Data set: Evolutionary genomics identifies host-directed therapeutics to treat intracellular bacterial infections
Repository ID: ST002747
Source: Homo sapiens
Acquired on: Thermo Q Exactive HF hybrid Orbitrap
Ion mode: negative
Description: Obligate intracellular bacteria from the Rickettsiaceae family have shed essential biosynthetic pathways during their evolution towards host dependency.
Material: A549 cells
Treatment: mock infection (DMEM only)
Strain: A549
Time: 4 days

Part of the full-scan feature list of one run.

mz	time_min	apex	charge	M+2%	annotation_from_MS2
1446.0337	5.73	5.7e6	1	47
802.5983	5.76	8.6e6	1	11
788.5832	5.76	5.0e6	1	7
841.5805	5.76	3.8e6	-	-
752.5233	5.76	2.4e6	1	-
1456.0747	5.76	1.8e6	1	55
840.5770	5.79	6.4e6	-	-	PS 40:3, C46H84NO10P [M-H]-
792.5776	5.79	3.4e7	1	13
778.5620	5.79	2.2e7	1	13
519.4060	5.79	8.2e6	1	8
473.4002	5.80	5.1e7	1	7
516.4061	5.80	4.7e6	1	8
775.5660	5.80	4.5e6	1	-
774.5699	5.80	3.9e6	-	-
868.6088	5.80	3.6e6	1	15	PC 38:4, C46H84NO8P [M+CH3COO]-
854.5923	5.80	2.5e6	1	-	PC 38:4, C46H84NO8P [M+HCOO]-
748.5299	5.85	8.2e7	1	-	C43H76NO7P [M-H]-
672.4986	5.85	2.1e7	1	13
702.5079	5.85	3.0e6	1	13
818.5933	5.86	1.7e8	1	15
724.5296	5.86	6.1e7	1	12	C41H76NO7P [M-H]-
915.5983	5.86	1.8e6	-	-	PI 40:3, C49H89O13P [M-H]-
698.5141	5.87	1.1e8	1	12	C39H74NO7P [M-H]-
804.5778	5.87	9.4e7	1	13
801.5784	5.87	1.6e7	1	13
1578.1685	5.87	7.4e6	1	45
778.5390	5.87	4.2e6	1	-	PE 39:5, C44H78NO8P [M-H]-
714.5085	5.87	2.2e6	1	-	PE 34:2, C39H74NO8P [M-H]-
750.5429	5.88	2.4e7	1	11
728.5245	5.88	7.3e6	1	12	PE 35:2, C40H76NO8P [M-H]-
760.5303	5.88	6.1e6	1	18
1564.1541	5.88	4.5e6	1	51
744.5561	5.88	2.9e6	-	-
710.5142	5.88	3.2e7	1	10
740.5250	5.89	4.0e7	1	13	PE 36:3, C41H76NO8P [M-H]-
790.5409	5.89	3.1e7	1	15
301.7957	5.89	2.3e6	-	-
868.6089	5.93	3.5e6	1	-	PC 38:4, C46H84NO8P [M+CH3COO]-
736.5301	5.94	6.8e6	1	12
827.5944	5.94	5.6e6	-	-
828.6097	5.94	2.8e6	1	-
844.6087	5.94	6.9e7	1	15	PC 36:2, C44H84NO8P [M+CH3COO]-
830.5934	5.94	4.0e7	1	15	PC 36:2, C44H84NO8P [M+HCOO]-
774.5447	5.94	4.4e6	1	-	C45H78NO7P [M-H]-
579.5114	5.95	1.2e7	1	9
690.5089	5.95	3.7e6	-	-	PE 32:0, C37H74NO8P [M-H]-
710.3158	5.95	2.1e6	1	-
596.5268	5.96	5.9e7	1	9	C36H70NO5-
582.5111	5.96	3.7e7	1	9	C35H68NO5-
536.5053	5.96	1.0e7	1	8
802.6000	5.97	2.0e6	1	-
599.5012	5.98	2.4e6	1	-
686.5138	6.02	1.8e6	1	11	C38H74NO7P [M-H]-
826.5987	6.03	2.1e6	-	-
716.5251	6.04	7.2e7	1	11
870.6247	6.04	5.1e6	1	15	PC 38:3, C46H86NO8P [M+CH3COO]-
856.6079	6.05	3.3e6	1	-	PC 38:3, C46H86NO8P [M+HCOO]-
816.5772	6.05	3.9e6	1	-	PS 38:1, C44H84NO10P [M-H]-
1484.0724	6.08	2.2e6	1	49
563.3420	6.08	1.9e6	1	17
766.5407	6.11	1.8e8	1	13
776.5830	6.11	5.4e6	1	-	C40H80NO7P [M+CH3COO]-
1534.0855	6.11	4.6e6	1	49
1510.0861	6.11	3.2e6	1	45
762.5692	6.11	2.9e6	1	-
843.5963	6.11	2.9e6	-	-
664.3100	6.12	1.6e7	1	7
742.5410	6.13	6.1e7	1	12
828.6146	6.14	6.2e6	1	-
842.5928	6.14	5.3e6	-	-	PS 40:2, C46H86NO10P [M-H]-
604.4594	6.14	2.1e6	1	-
607.4588	6.15	4.3e6	1	11
814.5986	6.15	3.8e6	1	-	C44H84NO7P [M+HCOO]-
621.4746	6.16	5.1e6	1	-
792.5559	6.16	3.7e6	1	18	PE 40:5, C45H80NO8P [M-H]-
802.5985	6.16	1.4e7	1	-
788.5829	6.16	8.3e6	1	-
595.5429	6.16	7.4e6	-	-
854.6294	6.19	2.9e6	1	-	C46H86NO7P [M+CH3COO]-
578.5274	6.19	2.1e6	1	-
840.6143	6.19	1.9e6	1	-	C46H86NO7P [M+HCOO]-
778.5982	6.19	2.2e7	1	12	C40H82NO7P [M+CH3COO]-
764.5827	6.19	1.4e7	1	13
581.5271	6.19	6.4e6	1	-
596.5470	6.19	2.9e6	-	-
761.5828	6.19	2.0e6	1	12
598.5425	6.20	5.8e6	1	8
584.5268	6.20	3.8e6	1	9
852.6141	6.20	2.2e6	1	-	C46H84NO7P [M+CH3COO]-
774.5458	6.21	2.0e7	1	-
724.5304	6.22	8.3e7	1	12
804.6142	6.27	4.1e7	1	15
754.5402	6.27	2.9e6	1	14	PE 37:3, C42H78NO8P [M-H]-
790.5985	6.28	2.7e7	1	13
787.5989	6.28	3.8e6	1	9
830.6300	6.33	1.2e7	1	14	C44H86NO7P [M+CH3COO]-
816.6144	6.33	7.8e6	1	11	C44H86NO7P [M+HCOO]-
854.6298	6.33	3.0e6	1	-	C48H89NO9P-
1466.9111	6.33	2.0e6	1	40
840.6146	6.33	1.9e6	1	-
1263.8311	6.36	2.6e6	1	-
804.2945	6.36	1.7e6	1	-
818.3101	6.37	4.4e6	1	6
792.5567	6.37	3.1e6	1	-	PE 40:5, C45H80NO8P [M-H]-
700.5301	6.38	1.0e8	1	11	C39H75NO7P-
730.5406	6.39	5.1e6	1	12	PE 35:1, C40H78NO8P [M-H]-
1452.0808	6.39	2.7e6	1	49
395.3895	6.40	1.2e7	1	5
750.5457	6.41	9.5e7	1	14	C43H78NO7P [M-H]-
870.6248	6.42	3.3e6	1	-	PC 38:3, C46H86NO8P [M+CH3COO]-
856.6075	6.42	2.3e6	-	-	PC 38:3, C46H86NO8P [M+HCOO]-
776.5613	6.43	4.7e6	1	14	C45H79NO7P-
726.5459	6.44	2.9e7	1	-	C41H78NO7P [M-H]-
768.5561	6.44	8.5e6	1	14	PE 38:3, C43H80NO8P [M-H]-
820.6093	6.47	8.3e6	1	15	PC 34:0, C42H84NO8P [M+CH3COO]-
806.5931	6.47	5.6e6	1	13
703.5487	6.48	2.8e6	1	6
728.5550	6.51	3.8e6	1	-
869.6772	6.51	3.8e6	1	17
855.6649	6.51	2.0e6	1	19	SM 42:3;O2, C47H91N2O6P [M+HCOO]-
753.5644	6.53	4.5e6	1	-
832.6096	6.54	3.2e7	1	15
829.6100	6.54	4.4e6	1	12
846.6247	6.55	5.1e7	1	15	PC 36:1, C44H86NO8P [M+CH3COO]-
738.5459	6.55	4.2e6	1	15
625.5060	6.58	2.7e6	1	11
768.5564	6.59	5.4e7	1	14	PE 38:3, C43H80NO8P [M-H]-
582.5476	6.59	1.1e7	1	9
568.5317	6.59	6.9e6	1	8
794.5721	6.59	3.2e6	1	17	PE 40:4, C45H82NO8P [M-H]-
565.5321	6.59	2.6e6	1	7
858.6238	6.65	5.6e6	1	21	PC 38:2, C46H88NO8P [M+HCOO]-
856.6456	6.65	3.2e6	1	-	C46H88NO7P [M+CH3COO]-
802.5772	6.65	2.8e6	1	13
738.3476	6.65	2.4e6	1	-
842.6306	6.65	2.0e6	1	-
872.6400	6.65	1.0e7	1	16	PC 38:2, C46H88NO8P [M+CH3COO]-
718.5408	6.65	9.3e6	1	11	PE 34:0, C39H78NO8P [M-H]-
844.6084	6.65	9.1e6	1	-	PS 40:1, C46H88NO10P [M-H]-
870.6251	6.65	7.0e6	1	-	PS 42:2, C48H90NO10P [M-H]-
741.3219	6.65	4.3e6	1	9
651.5218	6.65	3.7e6	1	13
701.5374	6.65	1.8e6	-	-
776.5614	6.66	1.6e7	1	-	C45H80NO7P [M-H]-
627.5331	6.66	5.1e6	1	10
624.5582	6.66	3.2e6	1	12
610.5425	6.66	2.1e6	1	10
869.6790	6.67	2.9e6	1	-
714.5458	6.70	2.2e6	1	-	C40H78NO7P [M-H]-
637.5058	6.73	2.1e6	-	-
744.5568	6.73	1.1e8	1	12
752.5608	6.73	1.9e7	1	-
1490.1175	6.73	3.9e6	1	44
794.5723	6.77	2.6e6	1	-	PE 40:4, C45H82NO8P [M-H]-
857.6799	6.77	2.1e6	1	18
820.5878	6.80	2.9e6	1	-	PE 42:5, C47H84NO8P [M-H]-
771.5753	6.81	4.9e6	1	5
842.6305	6.82	2.0e6	1	-
856.6457	6.82	2.9e6	1	-
692.3414	6.83	2.4e7	1	8
770.5720	6.83	1.0e7	-	-	PE 38:2, C43H82NO8P [M-H]-
816.6144	6.83	6.6e6	1	-	C44H86NO7P [M+HCOO]-
755.5770	6.84	1.9e6	1	8
830.6301	6.84	9.7e6	1	-	C44H86NO7P [M+CH3COO]-
806.6298	6.87	8.7e6	-	-	C42H86NO7P [M+CH3COO]-
792.6141	6.87	5.9e6	-	-
778.5769	6.90	7.0e6	1	-	C45H82NO7P [M-H]-
807.6331	6.90	4.3e6	-	-
793.6174	6.90	2.9e6	1	7
752.5614	6.90	4.8e7	1	13
623.5742	6.90	6.0e6	1	9
609.5584	6.91	5.2e6	1	10
626.5487	6.92	4.6e6	1	10
529.4631	6.93	6.5e6	1	7
832.6457	6.96	1.4e7	1	14
818.6301	6.96	9.4e6	1	15
702.5456	6.98	1.9e6	-	-	C39H78NO7P [M-H]-
844.6459	7.04	1.8e6	1	12
728.5616	7.06	4.4e7	1	12	C41H79NO7P-
796.5877	7.06	5.5e6	1	15	PE 40:3, C45H84NO8P [M-H]-
778.5768	7.07	4.1e6	1	-	C45H81NO7P-
871.6928	7.10	4.4e7	1	17
857.6774	7.11	2.9e7	1	17	SM 42:2;O2, C47H93N2O6P [M+HCOO]-
854.6775	7.12	2.9e6	1	21
797.6512	7.12	1.7e6	-	-
529.4631	7.14	6.9e7	1	8
845.6777	7.14	1.2e7	1	15
831.6619	7.14	7.9e6	1	15
754.5769	7.16	8.9e6	1	-	C43H82NO7P [M-H]-
875.6583	7.18	2.4e6	1	-
897.7092	7.19	1.9e6	1	15
423.4211	7.20	5.7e6	1	4
860.6398	7.20	3.5e6	-	-
874.6565	7.20	4.7e6	-	-	PC 38:1, C46H90NO8P [M+CH3COO]-
861.6419	7.21	3.5e6	1	-
798.6470	7.21	2.1e6	-	-
844.6531	7.21	2.0e6	-	-
900.6720	7.24	4.0e6	1	17	PC 40:2, C48H92NO8P [M+CH3COO]-
886.6541	7.24	2.4e6	-	-
872.6406	7.26	4.0e6	1	-	PS 42:1, C48H92NO10P [M-H]-
756.5895	7.27	2.2e6	1	-
639.5218	7.28	3.0e6	1	11
653.5376	7.29	6.4e6	1	-
706.5280	7.29	2.8e6	1	20
656.5122	7.29	2.3e6	1	-
679.5091	7.29	1.8e6	1	39
629.4929	7.29	1.8e6	1	40
703.5533	7.30	8.0e6	1	13
887.6586	7.30	5.9e6	1	15
689.5376	7.30	5.5e6	1	-
686.5381	7.30	2.7e6	1	13
723.5911	7.31	2.3e6	1	16
746.5723	7.31	1.9e6	1	19
884.6851	7.31	8.4e6	1	13
870.6667	7.31	2.9e6	-	-
824.6626	7.31	2.5e6	1	-
697.5751	7.31	1.8e6	1	17
682.5296	7.34	2.1e6	1	13
679.5533	7.34	1.3e7	1	-
871.6633	7.34	8.2e6	1	-
665.5378	7.34	7.1e6	1	9
766.3788	7.34	4.6e6	1	10
926.6884	7.34	2.2e6	1	23	PC 42:3, C50H94NO8P [M+CH3COO]-
752.3630	7.34	1.8e6	1	10
769.3532	7.35	1.4e7	1	10
873.7096	7.35	8.6e6	1	18
662.5381	7.35	4.1e6	1	11
844.6461	7.35	3.6e6	-	-
833.6781	7.35	2.4e6	1	13	SM 40:0;O2, C45H93N2O6P [M+HCOO]-
772.5880	7.36	8.3e6	1	12	PE 38:1, C43H84NO8P [M-H]-
780.5934	7.37	1.6e7	1	16	C45H83NO7P-
868.6907	7.37	1.6e7	1	15	C48H91NO8 [M+CH3COO]-
854.6751	7.37	6.4e6	1	22
681.5816	7.37	4.3e6	1	-
847.6934	7.37	3.7e6	1	17
655.5651	7.37	3.4e6	1	12
678.6057	7.37	2.8e6	1	12
798.6039	7.37	8.3e6	1	16	PE 40:2, C45H86NO8P [M-H]-
842.6750	7.37	5.1e6	1	15
845.6483	7.37	4.8e6	1	21
848.6193	7.38	4.3e6	1	19	PE 44:5, C49H88NO8P [M-H]-
828.6596	7.38	2.1e6	1	22
858.6819	7.38	1.8e6	-	-
871.6979	7.42	4.1e6	1	-
822.6044	7.44	2.9e6	1	-	PE 42:4, C47H86NO8P [M-H]-
885.7106	7.44	2.8e6	1	16
707.5961	7.45	1.3e7	1	12
704.6215	7.46	7.0e6	1	14	C44H82NO5-
690.6057	7.46	4.5e6	1	12	C43H80NO5-
680.5793	7.46	2.7e6	-	-
824.6194	7.46	2.0e6	1	15
527.4476	7.47	1.1e7	1	-	C35H59O3-
859.6942	7.47	1.0e7	1	16
845.6798	7.47	6.4e6	1	-
687.6066	7.47	2.1e6	1	14
884.6830	7.50	2.1e6	-	-
711.5906	7.50	1.8e6	1	-
720.3729	7.51	2.0e7	1	9
875.6558	7.53	1.9e6	1	20
858.6671	7.55	2.8e6	1	-	C46H90NO7P [M+CH3COO]-
872.6853	7.56	7.6e6	1	16
812.6625	7.56	2.2e6	1	15
780.5954	7.56	1.7e6	1	-
889.7039	7.58	6.9e6	1	17
875.6917	7.58	3.8e6	1	14
1194.8109	7.61	2.3e6	1	28
690.6055	7.61	2.2e6	1	-
707.5961	7.62	8.5e6	1	11
860.6766	7.62	5.4e6	1	14	C46H92NO7P [M+CH3COO]-
846.6611	7.62	3.7e6	1	18
704.6214	7.62	3.6e6	1	12
654.5810	7.62	2.4e6	1	11
680.5787	7.62	1.7e6	-	-
681.5806	7.63	1.8e6	1	-
705.5694	7.63	1.7e6	1	-
727.6200	7.67	2.0e6	-	-
695.5961	7.70	4.2e6	-	-
756.5927	7.70	1.2e7	1	-
725.6066	7.70	6.9e6	1	-
698.5875	7.70	2.3e6	-	-
692.6213	7.70	1.8e6	1	-
699.5907	7.71	7.3e6	1	14
782.6084	7.71	4.4e6	1	-	C45H86NO7P [M-H]-
672.5719	7.71	2.3e6	1	32
899.7246	7.73	7.4e6	1	17
885.7093	7.73	5.1e6	-	-	SM 44:2;O2, C49H97N2O6P [M+HCOO]-
696.6168	7.74	3.1e6	1	13
636.5945	7.74	2.1e6	1	15
682.6005	7.75	1.7e6	1	-	C41H80NO6-
688.5537	7.78	4.7e6	1	14
856.6925	7.78	4.1e6	1	19	C49H94NO10-
873.7085	7.79	5.9e7	1	17
859.6932	7.79	4.1e7	1	16	SM 42:1;O2, C47H95N2O6P [M+HCOO]-
799.6629	7.79	2.6e6	1	15
955.7138	7.79	2.3e6	1	22
758.6036	7.79	1.9e6	1	-
705.5689	7.79	1.3e7	1	12
691.5531	7.79	9.4e6	1	13
941.6974	7.81	2.0e6	1	-
708.6158	7.82	4.0e6	1	14	C43H82NO6-
722.6319	7.82	6.1e6	1	15	C42H81NO4 [M+CH3COO]-
662.6101	7.83	3.9e6	1	14
746.6428	7.84	1.7e6	1	-
914.6867	7.84	3.4e6	-	-	PC 42:2, C50H96NO8P [M+HCOO]-
725.6064	7.85	7.9e6	1	13
928.7033	7.85	5.3e6	1	17	PC 42:2, C50H96NO8P [M+CH3COO]-
915.6905	7.85	3.1e6	1	14
902.6888	7.85	2.3e6	-	-	PC 40:1, C48H94NO8P [M+CH3COO]-
698.5871	7.85	1.9e6	-	-
826.6784	7.86	1.3e7	1	17
910.7122	7.87	3.0e6	1	73
886.7011	7.87	4.5e7	1	17	C50H96NO11-
872.6854	7.87	1.7e7	1	-	C49H94NO11-
940.6695	7.87	1.7e6	1	17
889.6742	7.88	2.5e7	1	18
862.6565	7.90	7.7e6	1	41
968.7039	7.90	3.7e6	1	17
681.5689	7.95	2.1e6	1	-
725.6064	7.96	7.6e6	1	14
698.5871	7.97	2.5e6	1	39
451.4523	7.99	4.3e6	1	5
682.5930	7.99	1.1e7	-	-
722.6319	7.99	3.5e6	1	15
709.6114	8.00	4.5e7	1	11
826.6351	8.00	9.5e6	1	16	PE 42:2, C47H90NO8P [M-H]-
730.6481	8.00	2.1e6	-	-
662.6103	8.00	1.8e6	-	-
690.6239	8.01	5.0e6	1	-
896.7218	8.01	3.7e6	1	16
876.6503	8.01	1.9e6	1	23
875.7247	8.01	4.0e6	1	18
861.7088	8.01	3.0e6	1	16	SM 42:0;O2, C47H97N2O6P [M+HCOO]-
707.5883	8.02	2.0e6	1	-
706.6370	8.03	3.9e7	1	13	C44H84NO5-
692.6210	8.03	2.3e7	1	15
689.6214	8.03	9.9e6	-	-
800.6191	8.03	7.0e6	1	14	PE 40:1, C45H88NO8P [M-H]-
646.6150	8.03	4.6e6	1	12	C42H80NO3-
663.6067	8.03	2.3e6	-	-
870.7060	8.04	3.1e7	1	16	C50H96NO10-
856.6903	8.04	1.3e7	1	17	C49H94NO10-
797.3843	8.04	1.3e7	1	11
680.6211	8.04	1.0e7	1	12	C42H82NO5-
873.6772	8.04	8.3e6	1	14
666.6054	8.04	6.5e6	-	-	C41H80NO5-
810.6821	8.04	3.4e6	1	19
952.7085	8.04	2.4e6	-	-
853.6911	8.04	2.4e6	1	20
683.5957	8.04	1.6e7	1	15
850.6344	8.04	6.7e6	1	-	PE 44:4, C49H90NO8P [M-H]-
794.4099	8.04	4.3e6	1	11
650.6103	8.04	3.2e6	1	14	C41H81NO4 [M-H]-
780.3939	8.04	1.9e6	1	13
696.6156	8.04	1.9e6	1	22
713.6059	8.06	6.4e6	1	11
846.6613	8.06	4.2e6	1	38
667.6070	8.06	3.1e6	1	-
656.5767	8.06	3.1e6	1	36
676.6262	8.06	3.0e6	1	12
686.5864	8.06	2.0e6	1	40
690.6435	8.07	3.6e6	1	-
887.7264	8.11	4.3e6	1	-
735.6272	8.11	4.1e6	1	12
732.6539	8.11	2.0e6	1	12
873.7121	8.12	2.9e6	1	-
748.4040	8.17	1.2e7	1	10
900.7158	8.20	3.5e6	1	-	C51H98NO11-
888.7083	8.21	2.1e6	1	-
711.6245	8.26	2.7e6	1	9
692.6210	8.27	2.1e6	-	-
709.6117	8.29	9.9e6	1	-
706.6371	8.30	4.1e6	-	-
810.6403	8.30	1.7e6	1	17
682.5926	8.30	2.2e6	1	38
784.6243	8.31	4.0e6	1	-	C45H88NO7P [M-H]-
1343.9026	8.32	5.2e6	1	37
723.6277	8.32	3.3e6	-	-
707.6367	8.32	2.2e6	-	-
753.6377	8.33	1.8e6	1	-
680.6211	8.37	3.0e6	1	18	C42H82NO5-
727.6221	8.38	3.0e7	1	14
724.6480	8.38	1.8e7	1	15	C42H83NO4 [M+CH3COO]-
664.6259	8.38	1.0e7	1	14	C42H82NO4-
710.6322	8.38	9.3e6	1	14	C43H84NO6-
697.6115	8.38	7.8e6	1	12
694.6368	8.38	5.2e6	1	14	C43H84NO5-
930.7193	8.38	3.2e6	1	17	PC 42:1, C50H98NO8P [M+CH3COO]-
824.6098	8.38	2.0e6	1	18
700.6028	8.39	1.1e7	1	36
748.6584	8.39	3.3e6	1	-
916.7025	8.39	2.5e6	-	-	PC 42:1, C50H98NO8P [M+HCOO]-
778.6206	8.39	1.8e6	1	-
670.5925	8.39	1.7e6	1	36
956.7344	8.42	4.9e6	1	20	PC 44:2, C52H100NO8P [M+CH3COO]-
1369.9179	8.42	4.4e6	1	37
942.7188	8.42	3.4e6	1	21	PC 44:2, C52H100NO8P [M+HCOO]-
887.7254	8.43	3.2e6	1	18
901.7406	8.44	4.5e6	1	19
723.6275	8.47	2.0e6	1	-
914.7331	8.50	3.6e6	1	10
